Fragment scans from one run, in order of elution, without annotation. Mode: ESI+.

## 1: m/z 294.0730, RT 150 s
81.043 / 15
122.071 / 64
123.079 / 16
131.053 / 7
136.060 / 8
139.097 / 100
167.092 / 26
196.059 / 12
225.037 / 18
248.051 / 10
251.049 / 7
256.034 / 10
267.123 / 11
278.137 / 11

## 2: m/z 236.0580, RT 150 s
136.061 / 2
152.058 / 16
164.054 / 3
176.066 / 4
177.048 / 2
192.086 / 5
202.070 / 5
218.104 / 23
219.103 / 5
220.083 / 100
221.085 / 9
222.077 / 3
236.062 / 3

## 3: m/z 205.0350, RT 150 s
102.056 / 11
104.108 / 36
105.032 / 12
134.064 / 10
162.058 / 14
164.052 / 26
167.029 / 17
178.049 / 13
180.053 / 36
186.112 / 21
188.130 / 100
190.072 / 31
191.029 / 18
193.069 / 18

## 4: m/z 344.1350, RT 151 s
70.063 / 67
102.093 / 94
170.986 / 36
180.105 / 34
201.039 / 31
228.081 / 39
231.093 / 37
246.136 / 100
281.139 / 32
289.167 / 80
298.165 / 39
305.028 / 85
326.158 / 65
327.047 / 34

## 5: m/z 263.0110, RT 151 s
132.068 / 20
158.115 / 30
166.051 / 16
168.029 / 24
199.996 / 17
204.121 / 18
207.066 / 18
209.058 / 15
217.048 / 15
218.139 / 100
220.156 / 18
234.072 / 22
235.061 / 22
245.048 / 33

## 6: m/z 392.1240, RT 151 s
188.088 / 12
212.087 / 13
220.120 / 11
228.083 / 36
229.083 / 10
230.097 / 70
246.092 / 100
247.097 / 23
248.104 / 27
288.097 / 12
289.169 / 23
322.137 / 14
355.179 / 26
373.190 / 48

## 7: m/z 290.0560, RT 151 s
161.054 / 40
206.043 / 47
212.087 / 46
217.096 / 84
229.051 / 42
230.096 / 94
234.077 / 75
244.061 / 51
246.091 / 49
248.012 / 49
250.025 / 100
252.087 / 39
262.074 / 64
272.109 / 68

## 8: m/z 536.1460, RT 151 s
335.040 / 21
342.115 / 36
363.027 / 19
391.024 / 87
434.088 / 18
434.107 / 25
460.063 / 22
461.078 / 24
472.115 / 17
490.128 / 42
492.122 / 32
518.124 / 100
519.126 / 32
520.136 / 35

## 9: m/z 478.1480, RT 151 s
128.108 / 84
135.046 / 55
188.132 / 78
200.038 / 70
260.061 / 54
308.101 / 72
318.128 / 60
321.127 / 50
403.026 / 55
415.153 / 63
433.056 / 53
433.171 / 56
435.134 / 46
461.159 / 100

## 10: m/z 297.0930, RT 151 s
122.071 / 39
139.099 / 50
184.059 / 46
193.082 / 27
196.061 / 26
221.101 / 25
226.107 / 35
234.034 / 100
255.064 / 54
256.043 / 24
258.061 / 50
278.025 / 85
278.137 / 57
282.101 / 44

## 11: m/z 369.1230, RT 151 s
81.034 / 16
121.066 / 13
141.053 / 19
177.090 / 32
195.102 / 19
213.089 / 22
219.097 / 16
222.096 / 69
237.110 / 100
325.076 / 13
351.148 / 18
352.125 / 13
352.142 / 24
354.118 / 19

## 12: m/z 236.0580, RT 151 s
152.057 / 15
164.056 / 4
176.072 / 3
192.087 / 7
202.072 / 4
218.103 / 4
220.083 / 100
221.084 / 9

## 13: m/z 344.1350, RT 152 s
102.090 / 31
189.993 / 39
204.121 / 17
217.987 / 58
220.006 / 85
231.099 / 100
261.979 / 40
263.997 / 28
300.044 / 25
303.011 / 18
305.024 / 29
326.155 / 18
328.131 / 21
344.131 / 19

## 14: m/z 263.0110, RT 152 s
158.117 / 22
161.065 / 20
190.078 / 15
202.070 / 22
204.023 / 21
206.037 / 65
207.029 / 19
218.134 / 32
222.024 / 16
224.049 / 100
228.085 / 18
234.082 / 19
235.058 / 39
246.089 / 31

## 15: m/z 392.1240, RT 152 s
86.095 / 15
166.049 / 28
193.051 / 19
199.176 / 17
220.119 / 31
246.092 / 28
250.031 / 26
261.040 / 22
276.148 / 19
289.112 / 19
294.118 / 15
335.117 / 100
347.119 / 52
377.073 / 17

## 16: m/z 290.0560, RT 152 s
178.043 / 13
206.041 / 100
211.997 / 12
232.020 / 13
234.033 / 11
234.082 / 13
245.045 / 10
250.028 / 99
251.020 / 14
251.035 / 12
252.046 / 14
268.039 / 9
272.052 / 12
290.057 / 26

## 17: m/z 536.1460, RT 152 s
264.045 / 80
335.036 / 64
342.120 / 100
360.127 / 48
391.027 / 89
434.097 / 73
434.115 / 54
474.160 / 50
490.137 / 51
492.046 / 85
492.268 / 57
494.069 / 69
518.122 / 66
519.137 / 75

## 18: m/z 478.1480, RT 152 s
245.999 / 52
246.014 / 60
292.041 / 48
335.106 / 51
345.048 / 51
371.079 / 94
373.048 / 68
403.023 / 69
419.056 / 89
427.073 / 50
435.110 / 63
435.139 / 100
459.097 / 57
461.102 / 64

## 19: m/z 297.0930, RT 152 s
184.064 / 10
187.103 / 11
188.989 / 13
190.036 / 7
215.977 / 7
216.981 / 16
234.033 / 53
235.037 / 6
250.029 / 7
258.001 / 6
258.060 / 14
272.114 / 13
278.024 / 100
279.023 / 17

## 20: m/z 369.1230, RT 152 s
162.077 / 29
176.060 / 17
177.087 / 15
195.096 / 19
222.097 / 60
237.110 / 100
238.097 / 12
322.070 / 12
325.070 / 49
329.017 / 14
343.087 / 16
350.123 / 12
351.148 / 12
352.124 / 24

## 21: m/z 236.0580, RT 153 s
106.039 / 22
108.056 / 20
134.030 / 10
148.061 / 7
176.057 / 100
188.059 / 6
189.073 / 14
189.084 / 7
194.066 / 63
207.086 / 7
211.054 / 7
217.074 / 7
218.080 / 9
220.083 / 25

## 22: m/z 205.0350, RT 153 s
123.041 / 6
134.061 / 10
144.045 / 19
147.084 / 9
160.039 / 28
162.054 / 100
162.068 / 13
163.061 / 18
178.049 / 10
186.036 / 8
188.033 / 11
189.054 / 7
191.035 / 10
193.071 / 8

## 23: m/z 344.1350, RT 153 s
189.996 / 20
215.975 / 12
216.985 / 16
217.989 / 100
218.003 / 24
218.992 / 20
220.003 / 36
259.009 / 14
259.022 / 28
261.976 / 29
263.996 / 58
302.992 / 28
312.068 / 12
327.056 / 11

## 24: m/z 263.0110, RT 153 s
136.061 / 17
162.043 / 18
188.027 / 9
191.028 / 9
204.024 / 67
206.039 / 100
207.039 / 20
218.040 / 12
222.033 / 27
224.051 / 98
242.060 / 11
245.062 / 8
248.052 / 12
248.087 / 11

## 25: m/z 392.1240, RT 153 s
74.026 / 36
86.095 / 49
149.030 / 55
166.052 / 100
199.181 / 41
218.139 / 46
220.122 / 35
250.030 / 27
260.115 / 29
279.137 / 89
300.183 / 27
349.076 / 90
377.000 / 31
377.066 / 34

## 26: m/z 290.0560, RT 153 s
206.042 / 100
207.027 / 7
207.045 / 6
232.021 / 4
234.033 / 4
234.079 / 8
244.056 / 12
250.030 / 69
251.035 / 8
252.045 / 7
268.034 / 7
272.054 / 17
273.050 / 4
274.063 / 8

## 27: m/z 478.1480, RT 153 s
246.010 / 100
274.043 / 82
308.099 / 60
321.994 / 61
413.100 / 80
415.069 / 68
417.078 / 77
417.097 / 86
431.103 / 97
431.997 / 83
432.122 / 100
433.107 / 70
459.102 / 79
460.966 / 60

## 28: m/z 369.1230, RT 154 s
123.046 / 5
137.061 / 4
167.063 / 4
177.087 / 15
185.090 / 5
195.094 / 8
219.101 / 11
237.109 / 100
238.112 / 5
241.082 / 4
296.011 / 5
325.074 / 4
351.141 / 14
352.149 / 6

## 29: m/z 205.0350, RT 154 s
135.045 / 15
144.045 / 53
162.047 / 29
162.055 / 100
163.058 / 20
164.064 / 9
164.980 / 8
165.015 / 25
165.079 / 11
178.050 / 10
186.092 / 11
188.032 / 18
190.048 / 15
191.025 / 19

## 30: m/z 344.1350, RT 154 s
189.991 / 18
217.986 / 100
217.996 / 40
218.994 / 10
220.004 / 67
259.017 / 15
261.976 / 18
262.982 / 9
263.993 / 40
302.981 / 12
303.008 / 15
305.020 / 11
310.137 / 10
327.115 / 14

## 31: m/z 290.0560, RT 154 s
178.052 / 7
206.043 / 100
206.085 / 6
207.046 / 17
207.061 / 7
211.034 / 6
216.064 / 7
250.031 / 67
251.027 / 8
252.053 / 8
262.074 / 15
272.060 / 24
274.165 / 7
275.065 / 7

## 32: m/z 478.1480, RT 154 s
109.061 / 48
173.102 / 45
277.037 / 59
290.013 / 51
300.110 / 60
314.035 / 56
348.018 / 75
349.024 / 47
369.058 / 44
376.953 / 45
390.076 / 44
390.202 / 73
431.098 / 100
433.112 / 90

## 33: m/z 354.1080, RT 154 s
85.029 / 7
162.076 / 11
163.061 / 2
175.060 / 2
180.088 / 100
181.091 / 9

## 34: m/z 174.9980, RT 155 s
103.055 / 9
107.029 / 27
122.069 / 12
131.082 / 7
133.049 / 18
134.041 / 13
135.031 / 14
136.061 / 100
137.068 / 11
149.033 / 7
159.072 / 9
160.059 / 32
161.043 / 34
162.079 / 14

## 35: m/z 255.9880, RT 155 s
84.046 / 42
123.043 / 24
165.074 / 20
168.060 / 27
172.028 / 27
175.976 / 33
178.054 / 20
188.907 / 24
192.095 / 34
194.077 / 100
214.108 / 23
215.057 / 66
216.026 / 32
229.095 / 21

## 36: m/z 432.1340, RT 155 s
124.039 / 13
129.017 / 20
250.107 / 15
252.130 / 12
293.026 / 17
300.110 / 100
302.090 / 14
307.036 / 15
316.081 / 10
321.019 / 24
323.039 / 10
374.149 / 17
377.008 / 32
387.064 / 15

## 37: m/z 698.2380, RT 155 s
188.054 / 3
373.104 / 3
460.118 / 5
506.105 / 3
506.128 / 5
507.126 / 3
516.094 / 3
548.126 / 20
549.129 / 10
566.136 / 100
567.121 / 4
567.148 / 25
568.140 / 6
575.462 / 3

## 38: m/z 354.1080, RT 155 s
162.077 / 15
180.088 / 100
181.090 / 10

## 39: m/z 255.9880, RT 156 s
172.030 / 20
175.980 / 100
181.048 / 17
182.019 / 24
194.085 / 18
194.996 / 18
197.013 / 52
215.049 / 95
216.019 / 65
217.006 / 61
239.045 / 35
241.044 / 24
242.037 / 41
242.062 / 19

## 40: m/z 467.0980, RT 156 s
208.020 / 31
213.068 / 22
216.978 / 28
217.980 / 31
238.025 / 34
260.970 / 37
261.977 / 31
261.989 / 24
280.033 / 100
280.047 / 61
320.059 / 24
322.051 / 26
347.068 / 21
426.014 / 25

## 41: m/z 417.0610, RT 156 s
173.022 / 26
215.049 / 19
219.968 / 37
226.989 / 23
227.001 / 29
229.014 / 26
273.011 / 27
300.109 / 83
301.109 / 20
313.079 / 28
327.099 / 100
370.117 / 27
374.031 / 43
376.020 / 30

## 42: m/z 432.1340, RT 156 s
124.038 / 27
182.974 / 19
197.998 / 28
207.981 / 20
215.002 / 21
244.002 / 100
245.008 / 23
250.108 / 20
300.108 / 58
335.124 / 18
345.029 / 17
360.063 / 46
374.034 / 61
415.105 / 17

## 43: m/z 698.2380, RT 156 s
193.049 / 5
376.977 / 4
377.058 / 4
437.079 / 8
506.108 / 11
507.121 / 8
548.126 / 32
549.133 / 6
566.136 / 100
567.135 / 32
567.165 / 9
568.133 / 6
680.180 / 6
681.130 / 4

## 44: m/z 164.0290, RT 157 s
119.032 / 33
120.039 / 8
121.052 / 8
122.058 / 6
136.068 / 100
137.069 / 6
146.053 / 7
148.037 / 10
149.046 / 7
162.072 / 7

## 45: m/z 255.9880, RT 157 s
139.033 / 56
157.043 / 18
175.979 / 82
183.024 / 25
197.014 / 18
197.037 / 100
215.046 / 97
215.060 / 22
215.109 / 18
216.023 / 47
217.029 / 20
239.027 / 27
239.045 / 23
242.041 / 34

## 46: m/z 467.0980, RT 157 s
199.013 / 47
204.964 / 44
260.975 / 44
261.975 / 88
261.990 / 60
262.985 / 39
271.076 / 48
295.012 / 47
323.066 / 36
357.973 / 35
376.039 / 59
382.117 / 34
451.034 / 100
452.106 / 43

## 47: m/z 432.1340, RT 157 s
124.041 / 15
197.997 / 44
215.003 / 22
225.991 / 15
244.004 / 100
300.111 / 38
318.097 / 26
335.123 / 44
356.019 / 11
368.123 / 13
371.043 / 11
374.028 / 43
374.160 / 19
375.034 / 12

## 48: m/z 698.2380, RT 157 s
136.064 / 3
274.055 / 2
506.100 / 9
506.122 / 9
507.106 / 2
548.123 / 27
549.104 / 3
549.128 / 3
566.137 / 100
567.141 / 24
568.126 / 4
568.152 / 3
681.129 / 3
683.143 / 3

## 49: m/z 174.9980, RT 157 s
107.063 / 21
114.036 / 21
129.024 / 18
133.049 / 21
135.025 / 21
136.061 / 43
137.050 / 20
148.075 / 100
149.025 / 20
150.052 / 23
158.059 / 41
158.074 / 18
162.079 / 29
162.089 / 24

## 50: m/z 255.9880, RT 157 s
139.026 / 20
139.038 / 25
143.072 / 19
155.029 / 29
171.061 / 17
183.021 / 18
197.042 / 24
215.035 / 38
215.051 / 100
216.050 / 17
232.059 / 17
233.061 / 42
238.103 / 22
242.041 / 25

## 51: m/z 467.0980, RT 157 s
118.085 / 47
136.061 / 54
140.070 / 37
202.943 / 43
251.000 / 38
286.008 / 40
351.045 / 50
392.043 / 47
405.129 / 30
407.009 / 83
424.155 / 32
434.993 / 56
450.118 / 30
451.028 / 100

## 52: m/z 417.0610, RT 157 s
200.038 / 24
226.995 / 12
281.061 / 16
299.077 / 14
300.108 / 27
327.102 / 100
328.105 / 22
340.082 / 11
341.087 / 11
354.100 / 36
370.114 / 30
371.119 / 11
372.110 / 29
374.033 / 19

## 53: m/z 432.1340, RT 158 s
195.058 / 20
225.991 / 18
244.004 / 41
300.111 / 22
300.142 / 21
318.100 / 81
335.126 / 100
342.148 / 22
368.129 / 23
374.028 / 25
374.160 / 36
386.139 / 40
392.168 / 20
417.167 / 22

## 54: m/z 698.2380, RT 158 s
506.118 / 17
507.108 / 5
548.125 / 26
549.126 / 6
566.137 / 100
567.141 / 30
568.150 / 3
625.139 / 5
638.145 / 3
653.150 / 3
680.160 / 4
681.138 / 12
682.125 / 4
683.157 / 7

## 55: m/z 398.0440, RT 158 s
191.986 / 23
195.974 / 29
209.994 / 44
225.990 / 32
227.000 / 63
317.012 / 30
337.040 / 31
351.061 / 27
356.098 / 43
366.037 / 32
369.064 / 100
380.062 / 30
380.127 / 36
381.064 / 25

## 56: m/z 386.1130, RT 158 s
124.039 / 14
180.057 / 11
238.068 / 20
257.061 / 19
283.112 / 22
300.138 / 100
324.142 / 19
326.116 / 28
342.110 / 78
342.154 / 19
343.115 / 18
344.137 / 10
368.129 / 66
369.146 / 11

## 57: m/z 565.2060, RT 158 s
349.084 / 10
357.088 / 11
361.084 / 13
363.105 / 8
375.102 / 22
387.056 / 10
393.107 / 26
423.072 / 9
434.096 / 9
503.148 / 9
529.161 / 15
547.175 / 100
548.176 / 34
549.180 / 11

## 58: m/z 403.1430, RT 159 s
110.025 / 81
139.041 / 61
166.148 / 96
171.998 / 67
284.097 / 63
285.077 / 96
303.051 / 78
311.118 / 62
346.161 / 77
359.077 / 62
364.046 / 100
366.044 / 80
386.022 / 81
387.108 / 95

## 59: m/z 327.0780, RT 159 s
136.060 / 55
137.058 / 46
152.055 / 100
153.061 / 48
250.146 / 50
268.157 / 54
270.056 / 37
278.138 / 59
310.071 / 50
310.131 / 41
311.078 / 60
312.179 / 85
313.164 / 99
327.082 / 56

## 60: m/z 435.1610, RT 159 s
166.053 / 25
220.059 / 34
260.111 / 23
281.067 / 21
302.084 / 46
304.140 / 28
318.103 / 31
335.123 / 27
357.089 / 26
374.156 / 27
375.101 / 25
377.012 / 50
378.020 / 23
421.107 / 100

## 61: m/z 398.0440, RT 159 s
81.034 / 24
113.061 / 29
162.077 / 33
188.053 / 25
221.125 / 46
256.006 / 28
266.131 / 25
270.055 / 38
281.181 / 29
291.130 / 27
298.048 / 32
380.128 / 100
381.215 / 35
382.085 / 57

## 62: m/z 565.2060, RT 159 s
304.992 / 24
351.143 / 40
361.040 / 79
375.099 / 34
378.044 / 24
379.048 / 40
387.057 / 100
393.112 / 26
405.058 / 97
411.123 / 30
423.074 / 78
458.085 / 23
547.181 / 78
550.148 / 44

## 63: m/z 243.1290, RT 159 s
102.090 / 100
123.116 / 27
162.042 / 15
188.032 / 13
199.042 / 15
201.043 / 10
201.078 / 17
206.036 / 12
219.065 / 10
224.092 / 24
225.082 / 10
226.061 / 15
228.953 / 10
229.067 / 9

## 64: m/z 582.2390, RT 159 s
284.183 / 13
291.084 / 8
375.102 / 22
385.272 / 10
393.115 / 14
411.126 / 17
412.132 / 7
503.106 / 9
521.126 / 11
521.177 / 7
538.185 / 100
538.228 / 12
539.191 / 32
564.200 / 10

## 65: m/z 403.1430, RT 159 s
197.079 / 95
231.082 / 51
243.905 / 97
246.155 / 53
256.041 / 69
275.999 / 100
282.075 / 46
316.090 / 50
332.116 / 46
335.033 / 60
356.092 / 44
359.076 / 45
360.100 / 79
375.126 / 76

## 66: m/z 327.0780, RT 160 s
179.078 / 21
207.062 / 27
208.098 / 22
250.143 / 48
268.154 / 33
277.135 / 25
278.143 / 66
279.137 / 31
294.174 / 22
295.150 / 54
310.072 / 28
312.181 / 100
313.163 / 58
327.077 / 39

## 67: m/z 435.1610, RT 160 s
146.059 / 35
227.088 / 31
254.147 / 20
264.110 / 30
302.089 / 37
304.136 / 40
321.017 / 93
349.016 / 34
377.007 / 100
378.015 / 21
396.238 / 19
418.173 / 19
421.093 / 34
421.115 / 31

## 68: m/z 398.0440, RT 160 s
70.065 / 62
113.060 / 60
152.059 / 51
184.026 / 53
192.116 / 50
209.141 / 57
210.120 / 59
297.071 / 49
298.104 / 53
356.111 / 50
356.143 / 51
380.141 / 100
381.135 / 61
381.186 / 52

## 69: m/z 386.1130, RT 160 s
124.038 / 24
199.016 / 10
208.089 / 14
233.026 / 11
237.026 / 11
256.116 / 17
327.098 / 13
341.134 / 14
342.113 / 100
343.118 / 12
345.118 / 15
368.132 / 12
370.091 / 22
371.010 / 11

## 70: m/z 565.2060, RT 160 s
264.035 / 71
337.084 / 47
376.103 / 88
387.054 / 55
393.116 / 43
411.118 / 45
423.068 / 100
432.098 / 55
441.091 / 68
449.062 / 45
490.084 / 70
529.151 / 43
547.173 / 75
548.169 / 51

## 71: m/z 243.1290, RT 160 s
151.019 / 6
153.036 / 22
158.027 / 13
181.032 / 38
198.113 / 5
199.042 / 100
200.039 / 6
201.033 / 7
202.012 / 5
218.084 / 6
224.083 / 7
225.134 / 8
227.120 / 8
243.127 / 9

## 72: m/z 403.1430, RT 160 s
226.095 / 63
228.057 / 74
248.055 / 81
260.065 / 74
274.133 / 87
277.968 / 68
289.037 / 68
296.028 / 68
321.016 / 70
345.021 / 68
360.175 / 62
385.122 / 66
386.017 / 66
387.118 / 100

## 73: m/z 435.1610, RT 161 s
166.052 / 34
240.092 / 32
262.110 / 48
264.108 / 62
278.034 / 38
292.988 / 51
303.010 / 36
304.134 / 77
321.011 / 48
321.028 / 33
327.954 / 30
332.094 / 44
377.014 / 89
399.153 / 100

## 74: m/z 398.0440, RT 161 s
237.061 / 58
255.036 / 83
277.159 / 71
278.099 / 74
278.157 / 74
295.166 / 60
316.966 / 61
360.997 / 50
361.018 / 100
362.112 / 51
380.121 / 88
380.139 / 73
382.135 / 80
382.160 / 55

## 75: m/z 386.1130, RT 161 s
192.107 / 50
202.110 / 50
238.046 / 100
245.047 / 42
256.074 / 48
269.091 / 62
286.997 / 36
321.030 / 35
329.110 / 81
339.101 / 60
339.151 / 36
341.143 / 35
369.068 / 45
370.090 / 87

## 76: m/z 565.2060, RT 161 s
235.019 / 45
279.065 / 37
301.074 / 30
405.073 / 32
416.054 / 48
432.111 / 100
433.085 / 36
446.054 / 49
461.069 / 35
476.377 / 28
477.123 / 27
485.160 / 38
504.038 / 29
511.174 / 29

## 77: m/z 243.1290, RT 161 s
151.019 / 18
153.038 / 18
158.025 / 49
178.125 / 22
181.031 / 21
189.086 / 22
196.131 / 61
199.041 / 58
206.117 / 30
218.098 / 17
224.128 / 100
227.082 / 18
227.124 / 17
228.083 / 21

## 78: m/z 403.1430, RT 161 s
110.065 / 21
270.111 / 20
288.083 / 26
292.050 / 32
309.002 / 21
316.030 / 20
321.023 / 20
325.026 / 25
333.027 / 25
346.241 / 36
358.047 / 24
361.016 / 100
362.022 / 24
385.218 / 37

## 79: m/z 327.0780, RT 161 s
207.064 / 33
232.029 / 11
233.036 / 41
246.043 / 13
260.027 / 22
261.032 / 44
278.142 / 15
295.013 / 13
308.026 / 100
309.035 / 18
310.027 / 13
312.180 / 18
313.162 / 12
327.080 / 16

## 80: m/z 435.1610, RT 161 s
166.050 / 34
169.086 / 22
264.110 / 38
303.005 / 30
304.143 / 37
321.013 / 65
360.107 / 18
361.011 / 28
377.009 / 100
377.996 / 33
416.073 / 20
416.095 / 21
417.103 / 48
435.162 / 16

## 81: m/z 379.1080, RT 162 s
204.090 / 12
216.088 / 100
217.090 / 13
230.107 / 5
240.084 / 10
246.098 / 8
258.098 / 10
283.093 / 5
286.094 / 68
287.100 / 12
333.123 / 8
347.106 / 6
361.118 / 7
361.138 / 4

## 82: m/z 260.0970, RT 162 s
133.101 / 7
161.098 / 8
178.123 / 17
179.108 / 6
189.092 / 7
196.132 / 75
197.134 / 7
206.117 / 8
214.144 / 100
215.146 / 13
224.128 / 24
235.054 / 7
242.137 / 25
243.144 / 5

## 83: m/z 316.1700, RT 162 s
84.081 / 3
99.044 / 3
115.037 / 5
144.065 / 3
159.065 / 25
176.092 / 17
184.163 / 2
216.123 / 100
217.127 / 7
260.149 / 2
277.030 / 5

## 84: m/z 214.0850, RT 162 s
91.057 / 13
99.043 / 24
150.127 / 10
159.066 / 31
172.082 / 11
178.121 / 19
182.043 / 9
186.086 / 9
189.059 / 8
196.106 / 10
196.133 / 100
197.134 / 9
198.111 / 11
214.086 / 22

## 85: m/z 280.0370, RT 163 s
120.073 / 8
136.061 / 100
147.092 / 6
162.040 / 82
168.043 / 8
179.124 / 7
197.135 / 7
201.046 / 60
202.044 / 6
233.154 / 15
250.107 / 77
251.112 / 12
261.151 / 8
262.070 / 25

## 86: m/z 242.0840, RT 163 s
99.043 / 20
129.079 / 22
171.077 / 29
178.124 / 25
180.139 / 21
185.070 / 21
196.134 / 96
200.165 / 89
214.142 / 30
224.039 / 22
224.102 / 32
224.126 / 100
226.067 / 22
228.083 / 29

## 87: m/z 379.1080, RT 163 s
81.039 / 22
136.061 / 28
216.088 / 88
217.096 / 22
248.103 / 25
286.079 / 24
286.094 / 66
287.100 / 33
304.084 / 32
304.104 / 29
332.084 / 100
333.096 / 36
361.010 / 67
362.168 / 32

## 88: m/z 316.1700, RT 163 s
99.043 / 3
102.091 / 4
115.039 / 5
144.064 / 3
159.065 / 21
160.068 / 4
176.091 / 17
184.166 / 2
184.175 / 3
216.122 / 100
217.125 / 10
277.026 / 4
316.174 / 4

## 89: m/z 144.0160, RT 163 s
91.057 / 10
98.055 / 10
102.012 / 67
113.030 / 12
115.056 / 22
116.068 / 12
117.063 / 8
117.074 / 36
118.067 / 100
119.053 / 8
119.068 / 8
127.055 / 8
128.054 / 53
142.069 / 13

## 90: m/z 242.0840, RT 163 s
129.069 / 5
156.014 / 6
166.088 / 5
172.019 / 6
182.155 / 17
184.092 / 10
196.139 / 5
200.165 / 100
206.988 / 7
214.081 / 6
215.049 / 5
224.086 / 5
228.087 / 7
228.160 / 26

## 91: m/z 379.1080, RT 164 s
109.030 / 58
121.029 / 62
166.049 / 65
169.136 / 53
194.084 / 53
216.086 / 58
222.074 / 91
237.105 / 74
249.106 / 71
286.097 / 59
289.034 / 54
292.085 / 63
294.102 / 53
332.085 / 100

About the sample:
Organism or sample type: Lecanicillium psalliotae
Instrument: Xevo TQ MS
This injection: medium: brown rice; strain: H35
Title: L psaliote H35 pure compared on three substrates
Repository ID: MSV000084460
